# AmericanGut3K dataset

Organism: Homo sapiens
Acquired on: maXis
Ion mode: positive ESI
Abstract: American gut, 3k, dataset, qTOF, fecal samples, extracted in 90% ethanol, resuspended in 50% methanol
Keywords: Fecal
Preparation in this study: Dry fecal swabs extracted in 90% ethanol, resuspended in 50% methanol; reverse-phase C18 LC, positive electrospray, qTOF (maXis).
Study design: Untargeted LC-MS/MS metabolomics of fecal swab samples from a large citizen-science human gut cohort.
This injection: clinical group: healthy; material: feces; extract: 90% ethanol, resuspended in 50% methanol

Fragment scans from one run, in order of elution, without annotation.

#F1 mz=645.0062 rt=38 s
    159.0318  22
    163.0011  24
    242.9781  18
    277.1359  18
    410.8497  15
    492.7841  21
    493.0154  18
    493.3692  26
    496.4730  15
    498.5869  17
    516.5483  15
    533.6638  20
    546.8337  18
    555.7717  29
    568.4068  17
    641.4860  44
    641.9516  16
    645.0120  100

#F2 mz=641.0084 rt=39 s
    139.0041  67
    170.9663  85
    289.1058  58
    304.0811  88
    311.9290  76
    352.8002  79
    359.8947  52
    367.9162  52
    487.8734  82
    497.9954  61
    522.0049  67
    532.1323  73
    573.7369  52
    574.9282  58
    601.9675  94
    625.2805  52
    637.9789  76
    641.0131  100

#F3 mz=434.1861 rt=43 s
    112.1093  5
    123.0791  6
    130.1419  5
    132.1009  6
    146.0026  7
    167.0520  6
    170.0897  6
    183.1146  7
    201.0688  11
    223.8934  6
    230.1350  6
    257.1939  5
    270.9633  6
    335.0362  5
    374.3606  5
    397.0138  6
    431.2351  5
    434.1887  100

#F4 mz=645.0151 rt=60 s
    175.1547  20
    287.9478  28
    294.0589  37
    371.1364  20
    393.0099  26
    405.8952  40
    424.6792  49
    518.9984  20
    539.9594  22
    598.7477  28
    603.0093  23
    642.2846  24
    643.2433  22
    645.0168  100

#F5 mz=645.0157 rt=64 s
    220.8828  43
    229.9230  45
    302.9280  55
    304.0348  35
    324.3653  100
    352.9528  45
    366.8476  49
    393.1336  37
    428.1154  76
    485.4753  65
    488.7521  67
    502.7634  51
    533.7004  33
    538.7014  41
    583.1730  53
    587.1261  33
    621.9705  49
    622.0380  55

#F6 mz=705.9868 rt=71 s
    250.1820  8
    413.9742  11
    422.8966  8
    441.9534  11
    447.0347  11
    449.3223  9
    522.0584  8
    555.2466  8
    582.0089  8
    597.9692  12
    602.0251  9
    629.6896  8
    643.8451  9
    644.0117  100
    645.0240  13
    656.9343  8
    679.9918  8
    705.9850  16

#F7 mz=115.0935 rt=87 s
    74.9381  44
    100.9445  40
    115.0931  100

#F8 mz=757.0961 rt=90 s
    136.0741  23
    204.9712  11
    309.9466  8
    327.0661  7
    327.9794  9
    367.8995  6
    428.9511  7
    440.0289  8
    462.3491  11
    520.9585  7
    550.7101  6
    598.7551  7
    610.9463  8
    644.0070  100
    644.9941  16
    680.7368  5
    715.9620  6
    726.1213  8

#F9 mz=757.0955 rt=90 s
    136.0755  12
    248.9778  8
    270.9174  7
    337.2029  7
    398.9979  8
    498.7768  6
    633.8007  7
    643.8691  7
    644.0083  100
    645.0163  22
    646.0243  10
    655.4996  8
    681.9150  8
    685.4807  11
    690.7079  7
    709.4116  7
    722.8972  7
    755.5009  7

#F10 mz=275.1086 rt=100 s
    180.0342  5
    210.9070  8
    216.9088  6
    216.9649  7
    228.0132  14
    231.0889  10
    234.9537  11
    249.9905  8
    253.8704  12
    256.9390  7
    275.1081  100

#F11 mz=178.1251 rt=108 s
    91.0534  6
    119.0489  13
    130.9658  5
    130.9999  5
    132.0013  6
    178.1214  100

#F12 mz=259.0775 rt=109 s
    116.0692  15
    134.0858  41
    210.0133  23
    217.1387  26
    219.0151  23
    240.0414  19
    250.9526  26
    252.9719  16
    257.2489  25
    259.0768  100

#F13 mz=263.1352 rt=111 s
    194.9050  5
    219.0776  5
    226.9217  6
    237.0046  5
    261.0876  8
    261.1291  100
    263.1343  26

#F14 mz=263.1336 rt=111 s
    191.9973  4
    205.0428  4
    261.1295  100
    263.1326  33

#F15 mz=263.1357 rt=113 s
    261.1279  100
    263.1340  35

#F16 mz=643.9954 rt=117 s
    176.0193  48
    204.9786  65
    214.9160  33
    245.9891  65
    297.0470  37
    355.2668  82
    389.2141  50
    418.0267  65
    468.2371  52
    495.9857  35
    498.9137  38
    537.0665  58
    538.3035  50
    554.8356  48
    561.5561  40
    590.7312  40
    602.0122  100
    641.0070  80

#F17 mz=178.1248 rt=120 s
    91.0591  52
    119.0474  100
    131.0015  27
    132.0060  42
    135.0437  23
    148.9727  34
    174.9725  27

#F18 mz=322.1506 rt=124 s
    93.0740  18
    99.0408  15
    132.0795  13
    175.1039  11
    177.1391  17
    180.9612  11
    187.0248  11
    201.0085  14
    218.9373  15
    246.1001  15
    251.9953  9
    285.8445  10
    300.1536  9
    303.1392  100
    303.2272  20
    304.1465  20
    305.1149  12
    305.1653  21

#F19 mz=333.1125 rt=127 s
    110.0724  8
    124.9860  8
    134.0609  7
    168.0952  8
    173.0038  8
    184.0087  9
    198.9905  8
    228.1398  9
    231.0806  29
    236.0240  8
    277.0708  9
    282.0307  18
    296.1508  8
    302.1288  9
    306.9366  9
    322.8759  9
    323.6907  8
    333.1117  100

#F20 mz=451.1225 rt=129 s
    122.1619  9
    174.0215  5
    198.9437  6
    199.9039  5
    210.1064  5
    235.0601  5
    248.1104  5
    289.0648  5
    296.1164  5
    336.9337  6
    358.9136  4
    388.1723  5
    406.9652  6
    420.4959  5
    449.1487  7
    449.2429  6
    449.3435  5
    451.1212  100

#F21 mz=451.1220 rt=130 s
    110.1009  10
    149.9619  9
    181.9757  8
    195.0596  7
    217.9605  8
    245.0502  8
    260.9404  6
    274.0953  7
    298.9313  6
    331.1697  16
    342.0051  6
    347.8358  5
    369.1587  9
    382.9911  6
    385.9254  5
    412.0294  7
    412.1791  6
    451.1189  100

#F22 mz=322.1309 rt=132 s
    263.1373  5
    319.1340  10
    320.1391  100
    322.1346  5

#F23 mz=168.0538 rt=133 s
    84.9584  10
    86.9742  4
    102.9686  4
    116.9650  4
    117.1498  3
    124.0254  3
    126.0434  9
    129.9713  4
    130.9988  4
    137.0465  4
    139.0520  17
    148.0571  8
    162.0092  4
    168.0551  100

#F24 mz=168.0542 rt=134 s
    84.9550  11
    86.9418  6
    100.9886  7
    103.0388  5
    115.9241  8
    120.9799  6
    126.0448  7
    126.9590  7
    126.9851  5
    132.9774  7
    135.0497  7
    139.0506  37
    146.0383  7
    147.0575  9
    148.0576  7
    160.9883  6
    162.0150  9
    168.0544  100

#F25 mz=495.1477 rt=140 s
    89.0580  2
    95.0508  3
    142.9400  3
    156.0725  2
    183.0707  4
    231.0547  4
    241.0878  2
    331.1931  4
    331.8657  2
    346.8367  3
    375.2016  17
    400.8888  3
    409.0062  3
    415.1912  3
    423.1597  2
    478.2531  3
    493.1760  2
    495.1487  100

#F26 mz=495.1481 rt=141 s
    141.0681  5
    179.0619  4
    183.0690  7
    194.0017  4
    212.8778  4
    221.1374  4
    228.1291  4
    266.9921  5
    289.1349  6
    308.1475  4
    323.1360  4
    375.2007  11
    417.3101  4
    431.2303  4
    434.2299  4
    489.8944  5
    493.2004  4
    495.1497  100

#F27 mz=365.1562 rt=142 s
    319.1366  6
    363.1610  100
    365.1575  38

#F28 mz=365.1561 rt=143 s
    305.1559  8
    363.1613  100
    365.1568  36

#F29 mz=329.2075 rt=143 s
    89.0590  99
    90.0620  7
    133.0849  100
    134.0888  13
    177.1118  40
    178.1165  5
    221.1377  6
    239.1483  8
    283.1735  7
    327.2005  88

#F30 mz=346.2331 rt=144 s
    89.0596  56
    133.0850  46
    134.0876  4
    177.1107  16
    221.1361  6
    283.1734  5
    327.2003  100
    328.2042  32
    329.2053  4
    344.2244  6

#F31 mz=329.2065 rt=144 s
    89.0593  91
    90.0616  7
    131.0701  5
    133.0853  100
    134.0880  14
    177.1109  40
    221.1351  5
    239.1490  8
    283.1734  12
    327.2010  96
    329.2083  5

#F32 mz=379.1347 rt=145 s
    145.0172  7
    148.0767  6
    157.1184  4
    162.9035  6
    170.9839  5
    189.0435  10
    233.0677  9
    234.0684  4
    277.0942  6
    281.7592  5
    295.1741  4
    319.1346  22
    329.9550  4
    377.1412  100
    379.1310  83

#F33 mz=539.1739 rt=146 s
    138.0990  5
    142.0581  5
    169.0275  6
    188.1471  6
    211.1151  6
    254.0760  6
    309.1354  5
    353.1523  6
    394.1080  5
    397.1753  5
    398.3425  5
    419.2310  14
    435.7880  6
    439.2444  11
    523.2385  5
    535.4680  5
    536.2325  5
    539.1740  100

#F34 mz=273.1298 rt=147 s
    109.1039  7
    123.1155  8
    151.0674  8
    177.0768  5
    187.0054  5
    203.0618  7
    233.0092  5
    236.2057  4
    256.0121  4
    257.1612  6
    273.1296  100

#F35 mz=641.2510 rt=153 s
    89.0600  10
    133.0840  27
    156.0106  14
    177.1124  14
    221.1324  6
    265.1644  5
    271.0303  15
    327.2013  5
    371.2257  100
    372.2315  22
    373.2329  9

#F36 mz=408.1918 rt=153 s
    349.1824  62
    350.1869  13
    351.1869  4
    408.1920  100

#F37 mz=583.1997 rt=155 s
    131.0838  5
    187.0416  7
    212.0427  5
    228.1238  5
    239.0798  5
    277.1037  6
    417.1173  5
    426.2037  5
    462.9278  5
    463.2514  12
    481.2595  9
    482.2826  6
    483.1789  5
    509.3619  5
    516.1140  5
    533.9124  5
    565.7625  5
    583.1985  100

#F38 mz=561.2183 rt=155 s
    159.1104  8
    171.0021  11
    201.1239  8
    259.1024  8
    269.1169  9
    283.1086  8
    292.0949  8
    293.0166  28
    305.9281  9
    348.1941  10
    370.1321  9
    392.9660  9
    401.1810  9
    432.1112  11
    481.2598  100
    482.2713  26
    483.2656  11
    559.2670  11

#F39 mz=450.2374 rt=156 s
    91.0647  91
    181.1321  52
    229.1085  50
    243.0708  46
    243.1178  80
    244.0635  63
    288.1575  61
    329.9059  57
    341.0821  54
    346.0592  63
    350.1817  70
    363.1729  59
    383.3160  57
    393.7452  50
    434.1544  57
    438.7210  50
    448.2238  100
    450.2334  72

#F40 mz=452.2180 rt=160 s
    393.2081  44
    394.2085  6
    452.2184  100

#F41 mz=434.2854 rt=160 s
    89.0593  38
    133.0853  42
    177.1109  22
    221.1380  6
    415.2532  100
    416.2570  26
    417.2600  5
    432.2809  41

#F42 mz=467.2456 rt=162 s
    407.1859  15
    465.1945  100
    467.2484  53

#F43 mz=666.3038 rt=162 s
    197.0883  5
    230.0254  6
    256.8809  5
    267.1003  4
    312.1335  5
    341.2347  5
    347.1346  4
    453.5465  7
    480.2173  5
    487.1322  5
    502.5232  4
    551.2980  8
    569.3172  100
    570.3123  32
    620.2449  5
    622.0283  16
    626.6385  5
    635.1724  6

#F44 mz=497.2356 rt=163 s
    495.2397  100
    497.2357  75

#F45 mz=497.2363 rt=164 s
    495.2402  100
    497.2351  65

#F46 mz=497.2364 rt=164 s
    437.2333  7
    495.2412  100
    497.2366  32

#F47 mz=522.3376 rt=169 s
    89.0595  45
    133.0854  49
    177.1116  21
    221.1375  7
    265.1643  4
    503.3061  100
    504.3093  23
    505.3127  5
    520.3333  93
    522.3381  5

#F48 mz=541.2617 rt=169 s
    539.2672  100
    541.2640  89

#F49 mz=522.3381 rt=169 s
    89.0595  52
    133.0851  45
    177.1113  23
    221.1371  6
    503.3058  100
    504.3090  23
    505.3140  7
    520.3326  90
    522.3391  5

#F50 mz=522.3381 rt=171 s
    89.0594  49
    133.0852  50
    177.1114  21
    221.1367  6
    265.1631  4
    503.3053  100
    504.3094  21
    505.3144  5
    520.3331  89
    522.3373  5

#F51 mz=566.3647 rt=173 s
    89.0594  25
    133.0852  27
    177.1112  12
    221.1377  5
    547.3319  66
    548.3350  15
    549.3392  4
    564.3591  100
    566.3651  5

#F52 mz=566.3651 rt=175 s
    89.0594  37
    133.0853  35
    177.1111  15
    221.1380  5
    547.3325  64
    548.3364  14
    549.3369  4
    564.3593  100
    566.3634  6

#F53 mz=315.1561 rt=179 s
    89.0601  3
    133.0848  2
    145.0149  6
    161.0633  3
    163.0278  4
    166.0895  2
    174.0705  4
    188.1021  3
    189.0431  6
    196.0859  5
    207.0532  4
    208.0571  2
    233.0679  6
    251.0801  5
    271.1357  2
    277.0965  3
    293.1424  13
    315.1567  100

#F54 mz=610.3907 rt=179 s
    89.0594  30
    133.0852  27
    177.1118  14
    591.3593  45
    592.3619  13
    608.3845  100
    610.3917  7

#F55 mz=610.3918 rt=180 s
    89.0596  34
    133.0853  32
    177.1116  11
    591.3592  43
    592.3635  12
    608.3852  100
    610.3893  6

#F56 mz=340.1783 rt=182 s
    89.0604  4
    90.0614  1
    133.0843  2
    144.0744  2
    167.0227  1
    167.0969  1
    177.1100  1
    218.1003  1
    220.0643  1
    221.1327  1
    232.1308  1
    278.0023  1
    303.1397  1
    330.1826  1
    337.6736  1
    338.1714  3
    338.6716  1
    340.1783  100

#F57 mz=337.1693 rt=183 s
    89.0602  15
    133.0847  13
    144.0770  4
    145.0148  3
    166.0900  9
    177.1095  4
    188.1026  8
    196.0866  5
    207.0529  7
    210.1164  3
    233.0724  6
    240.1108  6
    251.0804  3
    262.1261  7
    277.0936  3
    315.1589  7
    329.1863  6
    337.1698  100

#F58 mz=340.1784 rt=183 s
    89.0606  3
    133.0844  2
    133.1067  1
    138.1026  1
    142.0320  1
    144.0794  1
    177.1105  1
    179.0369  1
    190.0477  1
    193.0357  1
    221.1345  1
    228.1273  1
    277.1053  1
    285.1827  1
    329.6909  1
    338.1702  6
    340.1783  100

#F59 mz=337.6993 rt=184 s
    89.0596  100
    133.0847  13
    144.0775  19
    145.0128  12
    166.0892  27
    177.1084  15
    189.0413  39
    196.0844  19
    207.0544  24
    210.1153  32
    232.1275  14
    233.0675  28
    240.1078  15
    277.0910  26
    303.1072  14
    315.1547  47
    315.6595  13
    321.1201  15

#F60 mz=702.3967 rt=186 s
    699.4576  2
    702.3977  100
